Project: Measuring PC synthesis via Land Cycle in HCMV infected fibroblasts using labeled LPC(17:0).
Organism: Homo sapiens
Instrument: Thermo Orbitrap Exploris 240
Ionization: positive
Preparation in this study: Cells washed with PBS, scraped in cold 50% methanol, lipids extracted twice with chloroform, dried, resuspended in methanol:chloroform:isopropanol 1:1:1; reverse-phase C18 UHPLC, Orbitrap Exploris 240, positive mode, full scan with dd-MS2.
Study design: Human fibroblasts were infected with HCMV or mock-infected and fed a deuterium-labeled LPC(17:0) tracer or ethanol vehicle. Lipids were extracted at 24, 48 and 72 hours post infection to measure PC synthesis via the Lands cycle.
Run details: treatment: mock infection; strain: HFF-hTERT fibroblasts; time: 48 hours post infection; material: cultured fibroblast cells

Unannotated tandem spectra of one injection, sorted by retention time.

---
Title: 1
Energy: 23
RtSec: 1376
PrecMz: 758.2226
mass: [299.0616, 429.0880, 415.0364, 503.1075, 281.0512, 355.0700, 359.0281, 239.0956, 221.0849, 225.0433, 341.0192, 149.0450, 167.0553, 80.9481]
rel_int: [100, 63, 53, 50, 39, 39, 38, 15, 13, 12, 10, 9, 8, 8]

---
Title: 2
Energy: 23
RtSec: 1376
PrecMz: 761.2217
mass: [184.0738, 301.0587, 300.0642, 432.0900, 431.0868, 299.0627, 417.0338, 506.1093, 176.1444, 88.9781, 221.0863, 275.9368, 357.0667, 282.0507]
rel_int: [100, 85, 83, 74, 64, 63, 58, 56, 47, 44, 44, 44, 44, 42]

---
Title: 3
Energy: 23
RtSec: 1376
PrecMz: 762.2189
mass: [184.0734, 544.0651, 524.3456, 532.8437, 485.2112, 453.0224, 98.1243]
rel_int: [100, 55, 47, 45, 44, 44, 41]

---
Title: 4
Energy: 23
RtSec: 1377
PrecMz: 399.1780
mass: [399.1776, 212.1991, 175.2062, 89.0305, 114.8832]
rel_int: [100, 2, 2, 2, 2]

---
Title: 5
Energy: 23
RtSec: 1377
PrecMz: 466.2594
mass: [97.9593, 303.4469, 56.6759, 196.4560, 50.1340, 318.5742, 81.2014, 75.8457, 65.4560, 50.2705]
rel_int: [100, 93, 88, 82, 81, 80, 78, 77, 74, 73]

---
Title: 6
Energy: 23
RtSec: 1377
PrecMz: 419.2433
mass: [75.8868, 67.9252, 351.1695, 155.8668, 65.0021, 63.9749, 258.7187, 68.9807]
rel_int: [100, 100, 96, 95, 90, 89, 89, 87]

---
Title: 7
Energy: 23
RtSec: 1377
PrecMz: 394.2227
mass: [209.1171, 278.8204, 133.0781, 98.9954, 54.0156, 213.8291]
rel_int: [100, 100, 86, 83, 78, 74]

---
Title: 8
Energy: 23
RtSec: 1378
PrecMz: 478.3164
mass: [51.8014, 73.8840, 60.8838, 123.8235, 58.7885, 102.5660, 98.4097, 124.3106]
rel_int: [100, 98, 96, 93, 88, 86, 86, 80]

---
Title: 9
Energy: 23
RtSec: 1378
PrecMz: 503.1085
mass: [299.0612, 415.0363, 281.0521, 359.0287, 121.0434, 70.9279]
rel_int: [100, 100, 41, 30, 25, 23]

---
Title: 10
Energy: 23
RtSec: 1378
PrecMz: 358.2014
mass: [123.0316, 163.8774]
rel_int: [100, 87]

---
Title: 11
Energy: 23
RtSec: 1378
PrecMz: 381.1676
mass: [381.1673, 202.0655, 94.1073, 58.9648]
rel_int: [100, 9, 5, 5]

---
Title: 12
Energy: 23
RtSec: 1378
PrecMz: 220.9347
mass: [90.9767, 51.4441, 175.4680, 201.7251, 109.6772, 111.2554, 87.7229, 93.6703, 140.7782, 52.2308, 69.7576, 73.0167, 111.7507]
rel_int: [100, 23, 22, 21, 21, 21, 21, 20, 20, 20, 20, 19, 18]

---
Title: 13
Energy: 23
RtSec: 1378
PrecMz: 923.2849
mass: [923.2824, 202.0889, 883.8824, 509.7617, 697.4089, 181.1042, 535.2244, 413.8452, 235.7908]
rel_int: [100, 16, 11, 10, 10, 10, 9, 9, 9]

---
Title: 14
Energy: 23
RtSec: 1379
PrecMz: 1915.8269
mass: [1116.4921, 590.6208, 295.4815, 450.5781]
rel_int: [100, 87, 81, 78]

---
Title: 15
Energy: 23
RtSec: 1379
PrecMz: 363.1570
mass: [363.1566, 233.0551, 182.0952, 75.1084, 294.8769, 308.2625, 101.1183]
rel_int: [100, 43, 22, 21, 19, 18, 18]

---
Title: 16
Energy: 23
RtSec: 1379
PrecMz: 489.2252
mass: [489.2240, 62.0528, 289.2293, 106.0717, 218.1459, 464.9211, 54.9039, 391.4701, 93.1203, 133.8407]
rel_int: [100, 7, 6, 6, 6, 6, 6, 6, 6, 6]

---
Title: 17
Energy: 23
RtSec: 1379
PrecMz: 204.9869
mass: [204.9869, 88.9782, 68.0708, 115.8653]
rel_int: [100, 21, 14, 14]

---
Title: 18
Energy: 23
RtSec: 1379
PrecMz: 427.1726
mass: [427.1724, 387.6779, 62.9429, 183.0374, 425.0041, 425.0447]
rel_int: [100, 15, 14, 13, 12, 12]

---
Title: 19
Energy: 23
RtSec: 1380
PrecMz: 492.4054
mass: [427.2297, 125.1296, 409.0844, 306.7896, 156.1512, 67.0664]
rel_int: [100, 88, 85, 84, 81, 79]

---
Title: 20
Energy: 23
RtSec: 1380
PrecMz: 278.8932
mass: [76.0923, 75.0599, 195.1419, 81.0348, 53.9672]
rel_int: [100, 87, 87, 85, 79]

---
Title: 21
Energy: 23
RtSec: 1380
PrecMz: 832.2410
mass: [355.0698, 239.0955, 299.0622, 359.0300, 429.0897, 109.1347, 92.0171, 384.6725, 281.0511, 179.1027, 90.8744, 758.1046]
rel_int: [100, 31, 31, 17, 15, 11, 10, 10, 10, 10, 10, 9]

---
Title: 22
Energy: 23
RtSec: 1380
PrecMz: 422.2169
mass: [354.2023, 97.9583, 257.0688, 298.3072, 157.0126, 361.4273, 52.9952]
rel_int: [100, 93, 93, 91, 85, 82, 80]

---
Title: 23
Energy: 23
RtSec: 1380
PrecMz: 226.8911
mass: [226.8913, 90.9765, 160.8379, 218.7728]
rel_int: [100, 82, 82, 79]

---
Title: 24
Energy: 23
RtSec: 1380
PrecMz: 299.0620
mass: [225.1276, 299.0642, 90.8737]
rel_int: [100, 72, 63]

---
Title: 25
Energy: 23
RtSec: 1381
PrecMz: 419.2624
mass: [357.7742, 178.9847, 305.1051, 389.8744]
rel_int: [100, 98, 89, 77]

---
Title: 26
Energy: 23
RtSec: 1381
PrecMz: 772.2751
mass: [80.9479, 226.9757, 617.6869, 221.8233, 699.9360, 656.1056, 278.1195, 473.7337, 112.8524, 125.1283, 667.5217, 473.8850]
rel_int: [100, 99, 93, 91, 87, 86, 86, 85, 82, 82, 81, 78]

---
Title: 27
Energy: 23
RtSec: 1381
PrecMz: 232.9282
mass: [146.1434]
rel_int: [100]

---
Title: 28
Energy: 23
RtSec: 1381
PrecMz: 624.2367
mass: [295.1029, 83.5032, 66.7105, 287.5171, 272.8187, 118.0566, 144.3279]
rel_int: [100, 71, 70, 69, 64, 60, 60]

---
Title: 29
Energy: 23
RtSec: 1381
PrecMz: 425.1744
mass: [425.1747, 96.8612, 97.9524, 74.0883, 162.0169, 100.0005, 320.9700]
rel_int: [100, 32, 31, 30, 30, 28, 27]

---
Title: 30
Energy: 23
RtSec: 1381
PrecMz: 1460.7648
mass: [1078.6692, 476.3227, 263.0112, 181.1826, 540.6335, 1387.6351, 761.6984, 642.0626, 706.4528, 1173.9700, 393.4488, 407.3573]
rel_int: [100, 92, 91, 90, 90, 88, 86, 86, 85, 84, 83, 82]

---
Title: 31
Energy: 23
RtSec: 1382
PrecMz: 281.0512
mass: [281.0502, 100.9443, 230.8514, 98.0321]
rel_int: [100, 57, 53, 51]

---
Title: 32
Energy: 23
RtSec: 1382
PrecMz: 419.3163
mass: [202.0656, 170.8315, 342.8124, 109.9577, 105.9132, 97.1049, 64.9105]
rel_int: [100, 56, 49, 47, 46, 46, 45]

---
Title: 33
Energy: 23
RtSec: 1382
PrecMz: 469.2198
mass: [469.2195, 199.0090, 130.1011, 346.1508, 162.9445, 338.0965, 172.7870]
rel_int: [100, 27, 25, 25, 24, 24, 22]

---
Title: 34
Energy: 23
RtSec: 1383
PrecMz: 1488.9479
mass: [350.2163, 1013.4996, 1120.8679, 310.2776, 282.1216, 712.0333, 398.0052, 299.9748, 975.7466, 270.1862, 1302.9633]
rel_int: [100, 82, 76, 75, 74, 72, 71, 69, 69, 68, 68]

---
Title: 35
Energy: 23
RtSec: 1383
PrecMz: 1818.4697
mass: [649.9688, 1007.9035, 365.3737, 443.9856]
rel_int: [100, 96, 95, 93]

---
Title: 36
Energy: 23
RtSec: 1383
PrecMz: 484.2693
mass: [484.2753, 397.8571, 155.1205, 294.8401, 474.7074, 341.3498, 388.4791, 79.8995, 427.1154, 81.0011]
rel_int: [100, 66, 63, 62, 61, 59, 59, 55, 55, 50]

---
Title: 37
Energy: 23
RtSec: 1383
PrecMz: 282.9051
mass: [120.1331, 223.9555, 187.1755, 210.2394]
rel_int: [100, 98, 94, 94]

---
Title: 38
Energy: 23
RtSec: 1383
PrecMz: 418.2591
mass: [269.7600, 354.1573, 243.7972, 133.9532]
rel_int: [100, 94, 87, 85]

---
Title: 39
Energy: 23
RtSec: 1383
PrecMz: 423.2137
mass: [423.2142, 404.1341, 315.3626, 302.2150, 143.1011, 95.8667]
rel_int: [100, 8, 7, 7, 7, 7]

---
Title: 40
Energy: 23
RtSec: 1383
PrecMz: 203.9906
mass: [203.9910, 180.4763, 140.5453, 155.2868, 104.3262, 193.6507, 104.4855]
rel_int: [100, 19, 17, 17, 17, 17, 16]

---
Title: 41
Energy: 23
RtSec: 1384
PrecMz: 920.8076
mass: [236.8614, 209.2324, 908.3916, 479.1485, 458.2891, 422.4003]
rel_int: [100, 99, 94, 88, 87, 81]

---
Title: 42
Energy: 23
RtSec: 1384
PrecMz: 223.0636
mass: [223.0642, 102.0810, 146.1318, 83.8926]
rel_int: [100, 17, 17, 16]

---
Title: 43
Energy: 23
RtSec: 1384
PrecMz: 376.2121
mass: [263.7283, 267.3024, 376.2097, 223.2050, 242.7482, 331.9234, 74.8815, 137.1207]
rel_int: [100, 94, 85, 84, 82, 81, 79, 76]

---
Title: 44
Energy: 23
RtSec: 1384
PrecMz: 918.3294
mass: [325.1125, 766.3406, 835.7467, 534.4031, 314.7148, 242.2644]
rel_int: [100, 82, 74, 74, 67, 64]

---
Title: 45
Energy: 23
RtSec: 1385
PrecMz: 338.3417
mass: [338.3412, 50.3432, 110.1602, 97.9204, 159.9818, 53.7919]
rel_int: [100, 35, 34, 32, 32, 29]

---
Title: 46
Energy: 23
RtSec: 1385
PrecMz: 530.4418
mass: [66.2084, 166.6320, 230.3804, 110.9571]
rel_int: [100, 86, 78, 77]

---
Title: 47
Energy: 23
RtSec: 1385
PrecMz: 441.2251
mass: [441.2247, 358.7041, 114.1249, 214.8066, 162.9543]
rel_int: [100, 4, 4, 3, 3]

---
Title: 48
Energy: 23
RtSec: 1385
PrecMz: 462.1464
mass: [64.3906, 55.7020, 99.2280, 85.4728, 134.7996, 350.2157, 59.4308, 145.7308]
rel_int: [100, 97, 94, 90, 84, 83, 82, 80]

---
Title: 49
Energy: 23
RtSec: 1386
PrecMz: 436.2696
mass: [81.9868, 54.0097, 418.8253, 88.1175, 416.4705, 344.8351, 78.1076]
rel_int: [100, 92, 89, 89, 83, 82, 77]

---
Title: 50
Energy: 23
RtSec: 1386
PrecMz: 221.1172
mass: [221.1172, 90.9766, 67.9557]
rel_int: [100, 22, 8]

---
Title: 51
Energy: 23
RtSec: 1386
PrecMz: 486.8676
mass: [122.5429, 170.8306, 100.7956, 67.0883]
rel_int: [100, 96, 86, 86]

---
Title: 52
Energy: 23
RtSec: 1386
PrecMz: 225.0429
mass: [225.0433, 88.9298]
rel_int: [100, 34]

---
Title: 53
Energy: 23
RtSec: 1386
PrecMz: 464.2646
mass: [373.1755, 169.8193, 286.9182, 240.0344, 460.1929, 249.1799, 269.0784, 368.2680]
rel_int: [100, 88, 87, 86, 84, 82, 82, 79]

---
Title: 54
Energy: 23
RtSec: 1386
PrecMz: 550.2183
mass: [100.1401, 328.1729, 336.9502, 287.9497, 67.0714, 64.9730]
rel_int: [100, 95, 93, 92, 91, 89]

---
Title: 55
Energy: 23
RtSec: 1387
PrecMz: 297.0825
mass: [192.5739, 103.8300, 75.8607, 210.6175, 122.2217, 161.5631, 57.3376, 90.9421, 247.5264, 140.8192, 109.8366, 238.3376, 60.1499, 98.4903]
rel_int: [100, 96, 94, 93, 92, 91, 90, 88, 87, 87, 85, 82, 81, 79]

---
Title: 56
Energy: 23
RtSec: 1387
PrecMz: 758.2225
mass: [299.0619, 429.0888, 503.1071, 415.0371, 355.0697, 281.0515, 359.0277, 221.0849, 184.0738, 239.0959, 225.0433, 149.0452, 341.0171, 758.2225]
rel_int: [100, 54, 54, 45, 40, 39, 28, 16, 14, 14, 13, 13, 12, 6]

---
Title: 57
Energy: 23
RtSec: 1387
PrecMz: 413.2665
mass: [413.2661, 68.9556, 118.1131, 240.9479, 309.3151]
rel_int: [100, 29, 28, 27, 26]

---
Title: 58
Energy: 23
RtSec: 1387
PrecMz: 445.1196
mass: [359.0300, 252.4719, 62.5282, 115.6657, 68.4960, 277.7626, 342.2484, 64.8702]
rel_int: [100, 43, 42, 40, 40, 40, 36, 36]

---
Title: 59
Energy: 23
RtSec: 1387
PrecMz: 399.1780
mass: [399.1777, 211.9799, 342.8226, 83.9282, 145.9170, 172.8577]
rel_int: [100, 2, 2, 2, 2, 2]

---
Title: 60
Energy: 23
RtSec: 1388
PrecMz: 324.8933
mass: [167.9140, 73.9003, 114.6581, 51.6694]
rel_int: [100, 91, 90, 88]
